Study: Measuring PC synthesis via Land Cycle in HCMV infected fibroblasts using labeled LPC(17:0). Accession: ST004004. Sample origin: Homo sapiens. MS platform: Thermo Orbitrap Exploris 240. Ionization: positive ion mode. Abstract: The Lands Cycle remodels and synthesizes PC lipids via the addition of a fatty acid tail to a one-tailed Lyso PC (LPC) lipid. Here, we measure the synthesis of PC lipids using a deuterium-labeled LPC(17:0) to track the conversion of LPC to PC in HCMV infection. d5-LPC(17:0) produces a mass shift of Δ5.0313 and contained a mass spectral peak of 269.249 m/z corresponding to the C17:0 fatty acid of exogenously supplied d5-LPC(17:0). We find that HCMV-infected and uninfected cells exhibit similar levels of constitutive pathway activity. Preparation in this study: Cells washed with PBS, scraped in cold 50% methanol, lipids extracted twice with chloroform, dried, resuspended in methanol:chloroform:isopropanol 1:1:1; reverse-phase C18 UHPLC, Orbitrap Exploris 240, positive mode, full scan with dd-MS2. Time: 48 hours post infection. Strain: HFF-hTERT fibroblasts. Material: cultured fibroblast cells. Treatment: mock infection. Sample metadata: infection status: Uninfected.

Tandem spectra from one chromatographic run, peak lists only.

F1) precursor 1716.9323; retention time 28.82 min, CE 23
280.754   100.00
504.726   97.61
953.132   97.56
1446.868   97.07
1226.232   96.34
210.291   95.56
249.890   95.02
150.022   94.78
184.986   92.77
184.556   88.33
198.395   86.13

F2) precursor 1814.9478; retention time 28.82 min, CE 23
413.001   100.00
432.129   98.83
1459.712   89.01
1070.434   87.16
596.863   78.22
177.549   72.75

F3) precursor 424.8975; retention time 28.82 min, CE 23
70.036   100.00
86.975   93.44
201.983   81.56
130.095   77.84
58.056   75.36

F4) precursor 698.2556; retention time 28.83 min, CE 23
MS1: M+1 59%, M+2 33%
295.103   100.00
239.095   69.58
369.122   69.38
650.590   54.64
105.009   50.73
109.982   47.75
76.881   46.36
512.748   45.36

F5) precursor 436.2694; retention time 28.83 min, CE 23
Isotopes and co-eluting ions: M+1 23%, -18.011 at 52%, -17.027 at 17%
363.234   100.00
424.346   95.02
285.797   91.16
144.188   77.59

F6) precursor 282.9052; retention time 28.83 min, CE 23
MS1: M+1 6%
79.043   100.00
59.957   96.89
210.805   94.46

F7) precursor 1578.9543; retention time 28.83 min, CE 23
202.089   100.00
614.512   66.99
1321.966   63.33
168.469   61.43
196.564   59.62
213.991   57.08
203.600   56.10
262.580   53.71
436.887   52.44

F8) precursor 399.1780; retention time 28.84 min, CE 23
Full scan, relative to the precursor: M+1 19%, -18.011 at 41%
399.178   100.00
370.882   2.79
203.972   2.67
200.868   2.56
371.308   2.44
269.097   2.39
326.120   2.36
286.237   2.31
146.155   2.17

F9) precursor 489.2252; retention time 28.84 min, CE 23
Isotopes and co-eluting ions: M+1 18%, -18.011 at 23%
489.226   100.00
147.012   8.64
148.889   8.39
319.910   7.76

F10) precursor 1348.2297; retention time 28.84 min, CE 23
503.109   100.00
309.167   98.14
505.692   83.15
393.323   72.75

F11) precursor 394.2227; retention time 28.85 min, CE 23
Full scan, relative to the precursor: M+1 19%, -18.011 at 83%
387.805   100.00
201.906   96.79
373.114   94.44
230.060   89.00
78.907   85.40
66.068   84.31
70.957   79.21
216.163   78.98

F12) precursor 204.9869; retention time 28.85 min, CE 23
204.987   100.00
88.978   19.79
75.898   11.25
52.012   10.66

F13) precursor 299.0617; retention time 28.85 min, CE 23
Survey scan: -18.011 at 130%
200.063   100.00
82.914   80.42
268.797   77.54
105.075   76.17
224.124   72.56
55.945   68.12

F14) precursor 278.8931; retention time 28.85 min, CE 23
202.066   100.00
118.336   82.40
191.385   72.07
76.606   65.39
120.146   64.17
155.644   63.88
223.524   60.92
128.811   59.87
97.245   59.00
74.831   57.46
112.234   54.91

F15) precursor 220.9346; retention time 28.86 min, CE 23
90.976   100.00
60.155   25.87
106.981   23.28
166.241   22.50
60.684   21.50
50.091   20.46
96.268   20.24

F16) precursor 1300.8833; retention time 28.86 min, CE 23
155.914   100.00
1039.933   99.61
319.975   91.55
629.261   90.72
473.506   88.04
815.273   87.84
143.892   86.72
319.257   84.23
285.967   81.54

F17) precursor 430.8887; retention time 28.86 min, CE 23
361.027   100.00
396.698   47.05
138.880   36.21
408.197   34.62

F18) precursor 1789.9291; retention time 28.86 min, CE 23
1675.710   100.00
287.451   98.83
932.981   98.34
161.445   92.58
1441.180   91.16
554.445   85.79
288.194   80.76

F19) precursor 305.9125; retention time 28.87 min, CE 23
190.899   100.00
226.150   96.44
94.837   96.14
81.286   96.09
167.268   95.41
124.971   92.82
134.486   90.67
147.777   88.77
136.580   87.50
57.320   86.52
104.158   85.89
152.284   83.40

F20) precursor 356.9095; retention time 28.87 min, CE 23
167.578   100.00
167.240   96.14
100.272   95.83
147.314   93.46
228.872   93.23
85.676   87.32
217.482   82.52
61.171   82.13
136.269   81.50
95.335   80.87

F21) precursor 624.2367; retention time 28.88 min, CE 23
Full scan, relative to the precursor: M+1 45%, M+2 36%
239.096   100.00
295.104   79.83
369.121   77.49
407.253   70.36
393.060   67.72
115.090   57.81

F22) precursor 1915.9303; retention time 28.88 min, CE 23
827.209   100.00
1888.347   98.34
1104.229   98.00
1009.136   93.85
229.006   83.45
598.211   83.20
298.589   80.91
193.079   79.05
602.736   74.51

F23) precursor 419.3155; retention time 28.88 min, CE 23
377.342   100.00
267.717   97.75
190.105   95.70
413.234   93.65
262.776   93.21
304.098   91.55
74.995   88.43
242.236   84.33

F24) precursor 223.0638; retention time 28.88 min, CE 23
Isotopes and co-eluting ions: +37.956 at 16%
223.063   100.00
155.199   16.31
185.023   15.65

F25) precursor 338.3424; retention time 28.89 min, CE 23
338.341   100.00
138.843   37.16
88.979   33.94
242.798   31.79
141.964   30.91
162.194   30.52
226.789   29.52

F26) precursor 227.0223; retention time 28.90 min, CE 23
114.062   100.00
115.922   93.74
140.157   93.14
87.931   92.41
79.945   90.41

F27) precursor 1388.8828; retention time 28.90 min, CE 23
202.089   100.00
257.873   64.50
209.066   63.23
667.446   60.55
1135.328   56.79
748.658   56.69
1317.094   56.49
329.373   54.64
784.835   54.30
379.681   53.96
744.295   53.32
804.736   52.88
554.304   50.39

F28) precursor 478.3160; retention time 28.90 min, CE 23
119.617   100.00
76.912   97.90
88.471   97.02
106.306   96.34
99.570   93.95
128.411   93.21
79.063   86.38
73.162   81.88
62.248   81.54
111.731   77.44

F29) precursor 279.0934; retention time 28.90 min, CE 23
279.094   100.00
101.883   31.13
70.992   29.69
225.145   27.78
211.822   27.71
206.869   27.61
266.879   27.32
68.975   27.20

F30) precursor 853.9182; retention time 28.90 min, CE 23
107.967   100.00
222.756   93.70
695.721   92.38
731.432   86.67
271.767   86.33
129.124   85.99
331.728   84.28
542.274   79.79
676.749   78.66

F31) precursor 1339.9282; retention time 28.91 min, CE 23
475.076   100.00
370.322   90.28
377.724   90.28
351.109   89.70
196.905   83.84
173.110   80.52

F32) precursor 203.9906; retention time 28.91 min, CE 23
203.991   100.00
88.978   15.80
202.060   15.61
82.010   12.93
49.037   12.51

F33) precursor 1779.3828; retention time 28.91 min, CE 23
399.963   100.00
465.119   93.99
1127.440   88.92
216.863   88.87
1077.660   84.13
571.970   83.94
613.887   82.81
757.928   82.28
197.778   81.98
248.323   81.25
521.996   80.66
277.919   79.39
632.354   77.69

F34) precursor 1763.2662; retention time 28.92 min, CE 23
769.639   100.00
887.696   98.88
1222.184   95.36
197.317   95.07
394.828   93.21
1004.255   92.24
296.231   88.82
1401.395   87.11
687.468   86.87
554.580   85.01

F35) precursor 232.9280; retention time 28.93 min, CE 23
86.041   100.00
84.082   75.61

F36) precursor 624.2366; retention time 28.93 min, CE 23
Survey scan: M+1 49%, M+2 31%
355.027   100.00
431.196   88.57
299.560   85.21
103.788   78.76
106.433   77.73
118.614   71.58

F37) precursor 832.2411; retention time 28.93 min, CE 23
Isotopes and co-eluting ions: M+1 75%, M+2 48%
355.070   100.00
299.062   33.72
239.095   16.55
221.085   14.07
359.030   13.76
415.038   11.61
503.110   11.45
429.090   11.34
281.052   11.30
588.704   10.38
217.829   9.80
107.967   9.06
121.006   8.47
259.860   8.42

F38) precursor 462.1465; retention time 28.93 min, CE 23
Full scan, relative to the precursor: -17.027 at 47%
153.834   100.00
455.865   97.90
326.189   88.18
412.786   84.81
79.018   84.38
303.767   82.52
369.173   78.47
119.922   71.63

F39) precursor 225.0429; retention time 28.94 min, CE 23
225.043   100.00
183.166   44.80
111.940   44.69
211.227   41.65

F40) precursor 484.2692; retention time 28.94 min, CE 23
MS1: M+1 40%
94.970   100.00
356.176   79.05
154.385   78.47
280.346   73.24
80.738   71.63
130.757   71.48
68.218   69.58
62.193   64.89

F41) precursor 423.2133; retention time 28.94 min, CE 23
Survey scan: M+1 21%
423.215   100.00
377.744   12.07
133.929   11.87
97.036   11.66
406.273   10.94
389.823   10.21
218.801   10.05

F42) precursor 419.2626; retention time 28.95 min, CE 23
75.618   100.00
250.681   94.87
76.267   93.80
53.178   88.53
129.760   88.18
85.628   86.18
94.102   84.72
68.159   82.03
53.163   81.59

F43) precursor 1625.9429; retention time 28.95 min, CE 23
202.089   100.00
779.407   63.43
175.217   62.06
1127.337   61.87
300.385   61.28
1348.301   60.25
370.523   58.15
440.771   57.08
175.691   55.81
166.717   55.18
165.427   54.83
922.812   53.61

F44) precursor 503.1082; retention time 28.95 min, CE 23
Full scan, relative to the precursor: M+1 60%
299.062   100.00
415.037   79.25
503.104   25.12
189.977   22.95
207.032   22.39
281.050   21.57
344.978   20.90
241.873   19.85
95.084   19.67
71.050   19.56
329.986   18.73
104.029   18.57
244.308   18.04
67.986   17.57
260.719   16.61

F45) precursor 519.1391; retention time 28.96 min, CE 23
299.063   100.00
291.090   77.64
245.262   64.70
59.044   62.40
102.077   61.43
92.034   59.47
281.051   57.71

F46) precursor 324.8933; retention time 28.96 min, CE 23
179.549   100.00
57.714   99.79
302.341   99.09
244.377   93.13
91.078   92.97
127.359   86.47
197.660   86.04
172.543   85.72
69.761   85.51
52.882   82.02

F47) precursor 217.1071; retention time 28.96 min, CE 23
217.107   100.00
155.070   32.35
50.896   17.88

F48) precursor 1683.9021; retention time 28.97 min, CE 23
1404.229   100.00
1057.843   98.19
211.982   95.46
338.250   92.72
801.554   90.23
906.691   86.67
195.204   85.64
299.838   85.01

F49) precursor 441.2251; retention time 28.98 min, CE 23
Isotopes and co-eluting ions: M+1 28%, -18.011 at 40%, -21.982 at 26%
441.224   100.00
203.070   4.85
249.901   4.52
159.912   4.50
69.982   4.20
213.951   3.99
54.072   3.92

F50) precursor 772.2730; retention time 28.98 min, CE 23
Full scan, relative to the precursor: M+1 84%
202.089   100.00
80.948   65.14
295.102   64.45
609.682   58.40
360.199   56.01
299.065   55.76
486.995   53.56
342.281   51.27
228.936   51.22
276.133   50.59
102.009   49.46
128.149   47.07
170.983   42.60

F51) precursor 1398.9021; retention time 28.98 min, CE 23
1314.422   100.00
251.990   93.07
364.381   84.42
160.567   81.15
